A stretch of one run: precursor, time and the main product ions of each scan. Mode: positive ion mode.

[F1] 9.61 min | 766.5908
184.078,999;
707.516,737;
146.985,621;
766.590,519;
708.520,361;
709.530,347;
279.276,179;
86.099,136;
710.541,132;
563.556,121

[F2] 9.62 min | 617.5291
617.528,999;
540.020,973;
337.285,669;
615.598,373;
599.521,311;
476.007,297;
558.026,295;
478.003,281;
393.978,276;
109.104,181

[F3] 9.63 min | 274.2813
274.282,999;
256.271,236;
106.090,152;
88.079,132;
230.253,68;
254.254,52

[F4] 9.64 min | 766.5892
184.078,999;
146.986,687;
707.516,684;
766.590,603;
709.529,413;
708.520,303;
279.275,202;
710.532,145;
561.539,140;
563.554,131

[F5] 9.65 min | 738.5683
184.078,999;
738.569,409;
683.517,62;
86.099,39;
146.985,37

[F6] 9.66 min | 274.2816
274.281,999;
256.271,124;
88.078,110;
106.089,70;
254.254,50;
70.066,42;
257.277,39;
104.074,35;
149.072,33

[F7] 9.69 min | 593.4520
593.453,999;
591.437,155;
449.337,104;
393.271,101;
383.327,86;
211.137,63;
405.306,63;
427.357,40;
371.291,39;
95.088,36

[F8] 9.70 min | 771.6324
184.078,999;
709.530,125;
768.606,105;
710.534,65;
185.081,62;
769.609,60;
146.985,59;
563.552,38

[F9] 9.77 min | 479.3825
479.381,999;
257.217,207;
279.197,46;
477.249,45;
258.220,43;
223.097,33;
219.207,32;
477.416,32;
477.373,28;
339.295,28

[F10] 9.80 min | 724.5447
184.078,999;
361.282,611;
722.572,470;
185.081,182;
364.270,176;
362.286,170;
279.277,100;
203.185,96;
266.293,70;
721.614,65

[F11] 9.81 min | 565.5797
282.287,999;
310.319,929;
311.322,261;
299.312,220;
283.291,216;
327.345,190;
309.334,187;
281.303,183;
565.579,87;
328.348,50

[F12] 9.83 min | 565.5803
282.286,999;
310.318,958;
299.312,233;
327.345,228;
311.323,200;
283.290,189;
309.334,182;
281.304,161;
565.580,81;
328.349,56

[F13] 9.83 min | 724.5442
184.078,999;
361.283,638;
362.286,174;
364.270,167;
722.570,153;
185.081,147;
279.275,73;
203.185,69;
721.608,67;
583.523,59

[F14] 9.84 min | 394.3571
394.356,999;
184.079,136;
134.099,65;
379.322,61

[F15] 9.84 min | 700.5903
264.276,999;
184.078,765;
355.078,269;
520.522,206;
265.280,191;
605.567,177;
252.274,147;
603.549,141;
282.286,127;
299.266,109

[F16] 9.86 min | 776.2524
355.079,999;
184.078,611;
299.069,378;
356.079,356;
371.110,334;
359.037,327;
223.069,292;
357.077,220;
429.099,219;
285.017,216

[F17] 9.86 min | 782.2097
184.078,999;
782.207,894;
357.076,125;
356.080,109;
355.080,101;
358.077,71;
361.035,61;
223.070,50;
301.068,46;
722.564,41

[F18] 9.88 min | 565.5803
282.286,999;
310.319,904;
327.345,223;
311.320,207;
299.312,192;
283.290,192;
281.302,177;
309.335,163;
565.580,57;
328.348,51

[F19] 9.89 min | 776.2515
184.078,999;
355.079,337;
299.069,148;
359.040,139;
356.080,113;
371.110,106;
357.078,93;
285.016,86;
429.100,76;
223.069,73

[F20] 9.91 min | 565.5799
310.318,999;
282.286,955;
311.321,236;
299.313,218;
283.290,201;
327.344,197;
281.301,188;
309.335,170;
565.581,77;
300.316,55

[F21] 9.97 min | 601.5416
601.539,999;
557.517,119;
599.520,40;
558.525,30;
95.088,16;
109.104,15

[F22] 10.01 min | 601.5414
601.541,999;
599.515,97;
557.512,51;
433.302,28;
195.101,27;
383.314,26;
267.274,22;
412.335,20;
381.309,19

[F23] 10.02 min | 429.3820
165.095,999;
163.116,192;
205.126,187;
177.094,180;
429.379,154;
166.097,144;
191.112,124;
219.143,94;
149.099,90;
187.116,55

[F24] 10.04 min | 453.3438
187.041,999;
453.346,128;
188.045,113;
205.052,34

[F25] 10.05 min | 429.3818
165.094,999;
163.116,184;
167.073,175;
429.387,135;
191.110,127;
177.096,126;
166.099,123;
151.077,112;
149.101,112;
427.312,96

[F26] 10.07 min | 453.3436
187.040,999;
453.342,179;
188.043,127;
205.051,92;
90.980,47;
450.247,41;
237.114,37;
270.319,32;
451.281,30

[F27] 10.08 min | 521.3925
521.394,999;
355.291,450;
327.258,298;
127.114,244;
377.273,186;
250.259,170;
356.297,167;
349.240,146;
155.146,102;
238.255,57

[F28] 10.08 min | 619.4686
619.468,999;
540.017,850;
558.026,311;
477.997,299;
383.323,205;
476.003,190;
415.982,176;
456.000,159;
237.153,154;
393.980,151

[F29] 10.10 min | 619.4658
619.467,999;
540.016,691;
478.001,282;
558.028,225;
237.152,197;
455.995,161;
475.350,129;
393.976,126;
419.289,124;
476.003,106

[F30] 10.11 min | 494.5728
494.578,999;
187.040,81;
491.346,37;
242.292,28;
270.322,26;
184.891,26

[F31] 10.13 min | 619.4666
619.467,999;
540.016,481;
237.152,254;
411.354,196;
558.027,177;
478.001,159;
449.334,154;
383.323,146;
617.527,136;
419.286,118

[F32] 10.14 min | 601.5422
601.540,999;
599.488,129;
411.356,126;
598.482,118;
409.342,106;
257.214,60;
381.305,57;
405.268,53;
183.174,52;
153.130,48

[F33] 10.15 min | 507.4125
264.275,999;
507.413,920;
236.243,559;
252.275,174;
282.284,142;
265.278,132;
254.253,60;
224.242,51;
237.249,49;
123.045,49

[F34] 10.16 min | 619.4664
619.468,999;
540.016,752;
507.413,235;
558.032,222;
478.001,193;
476.005,181;
455.998,178;
237.153,169;
411.357,168;
475.352,168

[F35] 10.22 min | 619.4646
619.467,999;
540.016,417;
558.031,190;
209.119,176;
507.414,148;
478.000,132;
475.999,125;
421.302,122;
413.988,112;
237.152,110

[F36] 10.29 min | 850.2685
355.077,999;
356.078,357;
371.109,334;
299.068,280;
359.036,265;
223.069,215;
429.097,201;
357.077,198;
285.016,185;
281.057,151

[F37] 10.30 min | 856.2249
856.223,999;
355.077,315;
357.077,307;
356.079,284;
358.076,162;
299.068,136;
373.106,111;
372.111,109;
431.095,104;
223.068,102

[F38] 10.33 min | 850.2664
355.077,999;
356.078,560;
371.109,438;
429.098,263;
285.017,257;
299.070,235;
359.036,222;
223.067,214;
372.112,169;
281.056,158

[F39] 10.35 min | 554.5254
264.274,999;
551.644,384;
252.274,294;
265.277,252;
282.285,155;
552.647,70;
518.503,47;
506.503,34;
283.290,31

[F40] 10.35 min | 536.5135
264.274,999;
282.284,556;
265.277,311;
252.274,218;
283.286,143;
299.312,94;
281.303,80;
534.492,63;
256.268,47;
533.343,45

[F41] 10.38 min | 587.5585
587.558,999;
585.492,48;
585.457,42;
80.949,34;
584.499,34

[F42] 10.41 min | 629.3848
629.385,999;
585.539,84;
195.108,33;
383.329,29;
626.927,26;
355.074,26;
586.550,23;
627.544,23;
627.285,21;
465.405,17

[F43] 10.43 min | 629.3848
629.385,999;
626.429,347;
409.338,267;
585.545,254;
627.547,177;
383.321,160;
355.081,158;
626.925,136;
195.107,119;
572.514,99

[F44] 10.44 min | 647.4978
647.497,999;
265.183,225;
644.510,179;
503.381,165;
449.334,120;
383.329,100;
645.511,91;
447.319,85;
411.356,70;
127.116,54

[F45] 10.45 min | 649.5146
647.499,999;
649.512,839;
237.151,122;
265.183,119;
503.382,115;
447.316,102;
411.352,93;
505.400,81;
475.348,54;
449.332,43

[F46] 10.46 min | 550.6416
550.639,999;
383.324,201;
127.115,85;
377.273,76;
405.304,76;
355.293,67;
155.146,65;
327.260,54;
384.325,45;
349.244,45

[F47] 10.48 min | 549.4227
549.422,999;
383.323,387;
405.304,179;
127.114,164;
327.259,161;
384.328,120;
355.292,109;
349.241,89;
183.178,65;
406.308,54

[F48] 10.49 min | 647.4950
647.497,999;
608.431,330;
237.149,260;
609.435,183;
449.329,108;
411.354,104;
447.315,93;
419.285,69;
209.118,60;
503.380,58

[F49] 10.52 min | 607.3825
549.422,999;
550.426,377;
80.950,345;
327.262,117;
82.946,98;
551.426,78;
411.352,76;
349.242,64;
377.274,57;
328.266,52

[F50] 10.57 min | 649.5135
649.513,999;
647.497,281;
449.333,192;
211.135,79;
439.388,75;
427.352,70;
450.339,53;
461.369,45;
447.318,45;
183.178,43

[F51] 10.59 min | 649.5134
649.514,999;
647.498,225;
449.330,195;
535.445,112;
439.388,75;
211.136,66;
427.351,61;
461.370,57;
450.337,51;
536.448,43

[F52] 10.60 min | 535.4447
535.441,999;
532.498,513;
282.288,269;
533.504,162;
533.372,153;
299.314,83;
533.310,71;
309.291,71;
283.287,68;
251.132,64

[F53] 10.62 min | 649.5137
649.514,999;
647.497,390;
449.333,245;
211.134,114;
439.388,109;
461.368,86;
447.318,83;
183.178,77;
450.335,68;
209.118,54

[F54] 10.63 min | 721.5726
721.573,999;
184.077,270;
577.457,138;
719.555,104;
339.257,100;
521.385,58;
578.460,58;
719.510,56;
685.454,44;
383.322,40

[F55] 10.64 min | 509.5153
282.285,999;
254.253,623;
226.222,203;
281.299,166;
283.287,124;
310.318,120;
253.265,107;
255.253,96;
271.280,85;
299.314,77

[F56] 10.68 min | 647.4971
647.500,999;
421.302,219;
467.417,202;
449.335,144;
419.284,123;
489.399,120;
181.088,110;
535.446,106;
237.151,91;
447.316,81

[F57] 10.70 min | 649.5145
649.513,999;
647.497,579;
421.299,165;
265.182,132;
467.421,101;
535.441,86;
449.334,74;
181.087,68;
447.314,64;
489.402,61

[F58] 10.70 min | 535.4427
264.274,999;
282.284,175;
265.277,138;
252.272,125

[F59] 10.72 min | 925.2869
355.077,999;
371.109,357;
429.096,310;
356.078,308;
359.035,274;
299.067,264;
357.074,232;
372.109,175;
430.097,169;
223.069,154

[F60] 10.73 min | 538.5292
264.274,999;
265.277,210;
282.285,164;
252.273,96

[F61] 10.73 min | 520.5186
264.273,999;
265.278,199;
282.284,160;
252.272,136;
517.381,58;
283.289,38;
236.245,31

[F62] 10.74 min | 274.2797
274.280,999;
106.088,135;
256.267,120;
254.256,109;
230.147,78;
148.092,65

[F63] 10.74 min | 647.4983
647.495,999;
265.182,104;
293.215,69;
447.315,65;
503.382,65;
209.121,62;
448.321,47;
467.424,46;
355.291,45;
425.338,43

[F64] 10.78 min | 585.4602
585.460,999;
529.396,43;
209.083,30;
181.090,30;
197.081,27;
235.132,23;
237.118,18;
308.299,18;
282.283,17;
583.354,17

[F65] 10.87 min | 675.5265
675.529,999;
477.366,127;
237.152,124;
475.351,118;
265.181,68;
439.383,63;
673.509,63;
476.352,44;
533.422,42;
478.374,39

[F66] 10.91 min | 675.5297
675.526,999;
237.150,199;
475.348,140;
673.522,117;
673.592,85;
311.263,82;
239.159,68;
672.596,66;
673.488,65;
673.997,65

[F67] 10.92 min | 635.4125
577.453,999;
578.457,494;
80.950,295;
411.357,122;
633.461,113;
355.288,107;
82.946,99;
405.301,97;
283.267,84;
633.158,75

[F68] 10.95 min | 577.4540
577.453,999;
355.290,198;
411.354,147;
377.274,116;
383.322,104;
183.178,70;
439.386,68;
356.294,61;
127.114,55;
433.336,53

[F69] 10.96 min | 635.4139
577.454,999;
80.950,512;
578.452,401;
633.467,130;
355.292,125;
377.272,125;
439.383,101;
633.427,72;
82.946,71;
183.178,56

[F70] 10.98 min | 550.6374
550.638,999;
298.348,17;
179.068,16;
223.069,15;
235.131,12;
299.362,12

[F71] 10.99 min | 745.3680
184.077,999;
577.453,729;
578.458,318;
185.078,66;
355.291,65;
377.274,44;
743.572,39;
356.296,36;
125.003,35;
461.366,34

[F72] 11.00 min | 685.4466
685.447,999

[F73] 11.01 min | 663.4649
495.274,999;
551.338,693;
607.400,399;
496.278,387;
552.341,296;
439.212,285;
608.405,205;
663.464,133;
440.217,80;
383.147,67

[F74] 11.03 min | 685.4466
685.447,999

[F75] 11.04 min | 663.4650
495.274,999;
551.336,681;
607.401,427;
496.278,413;
439.211,362;
552.340,308;
608.403,187;
440.214,136;
663.463,122;
383.148,91

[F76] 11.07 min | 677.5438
677.542,999;
675.526,320;
449.332,153;
495.275,114;
211.132,99;
563.479,92;
607.399,91;
467.413,88;
551.343,88;
477.364,73

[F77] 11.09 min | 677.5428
677.544,999;
675.527,605;
447.315,158;
209.119,148;
449.332,120;
467.417,84;
563.474,71;
211.133,63;
475.349,63;
489.398,57

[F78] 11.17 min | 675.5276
675.528,999;
293.214,138;
265.182,89;
531.411,81;
475.344,69;
383.325,54;
294.216,43;
503.375,39;
405.303,37;
615.499,36

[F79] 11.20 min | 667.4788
667.478,999;
311.298,311;
283.268,212;
227.203,92;
253.112,85;
665.466,81;
665.527,67;
268.305,56

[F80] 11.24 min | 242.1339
168.059,999;
170.056,173;
151.032,116;
116.065,112;
115.058,106;
202.873,61;
198.223,57;
133.090,55

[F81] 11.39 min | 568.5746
264.273,999;
282.283,775;
300.294,480;
566.633,262;
310.318,240;
568.571,226;
265.278,217;
283.287,176;
312.331,175;
565.628,105

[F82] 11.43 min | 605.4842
605.483,999;
383.321,222;
405.303,166;
411.353,94;
439.383,85;
384.325,59;
406.306,50;
127.115,50;
183.176,46;
461.366,46

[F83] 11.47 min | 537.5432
282.283,999;
299.310,238;
283.287,215;
281.299,136;
300.312,44;
537.542,42

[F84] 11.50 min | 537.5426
282.284,999;
283.287,218;
299.310,195;
281.299,183;
300.314,41;
537.543,32

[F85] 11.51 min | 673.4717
605.484,999;
606.488,475;
489.398,139;
607.490,109;
467.416,101;
383.322,91;
377.274,60;
355.289,52;
461.364,47;
670.619,40

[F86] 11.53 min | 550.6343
550.634,999;
548.618,116;
298.356,31;
214.891,21;
547.345,21;
548.498,21;
209.082,18;
293.165,16;
282.283,15

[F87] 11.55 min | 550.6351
550.635,999;
548.621,102;
237.115,39;
298.352,36;
123.044,29;
481.276,16;
547.359,14;
299.345,13;
323.149,13

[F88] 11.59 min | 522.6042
522.603,999;
293.139,22;
123.043,21;
270.320,20;
520.374,19;
163.074,18

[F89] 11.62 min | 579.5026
579.502,999;
268.299,135;
577.435,122;
312.329,74;
269.308,72;
237.114,54;
313.331,53;
135.012,50;
323.148,47;
123.040,46

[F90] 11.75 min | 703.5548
255.237,999;
265.185,653;
503.378,546;
355.073,522;
475.344,353;
701.534,349;
238.148,342;
80.949,318;
701.438,318;
109.102,304

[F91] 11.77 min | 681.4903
681.489,999;
283.267,100;
255.235,59;
679.478,30;
679.423,26;
607.401,23

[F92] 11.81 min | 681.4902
681.488,999;
255.236,161;
617.519,77;
133.087,53;
465.396,53;
678.474,52;
137.059,51;
323.162,49;
227.206,47;
511.279,47

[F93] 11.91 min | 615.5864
615.585,999;
235.137,10;
226.953,9;
283.263,8

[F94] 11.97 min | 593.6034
310.313,999;
311.316,224;
327.342,199;
309.328,123;
328.341,69;
593.596,58

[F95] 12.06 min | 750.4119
709.384,999;
710.387,514;
711.383,498;
712.385,203;
184.074,47;
713.387,32

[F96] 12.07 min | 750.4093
709.384,999;
711.384,533;
710.387,497;
712.385,185;
713.388,36

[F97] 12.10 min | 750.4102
709.383,999;
711.383,511;
710.387,495;
712.385,196;
713.388,31

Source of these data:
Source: Homo sapiens
Mass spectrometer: maXis
Extract: methanol
Material: saliva
Time: time point 7
Treatment: before tooth brushing
Study: SEED - Saliva Metabolomics
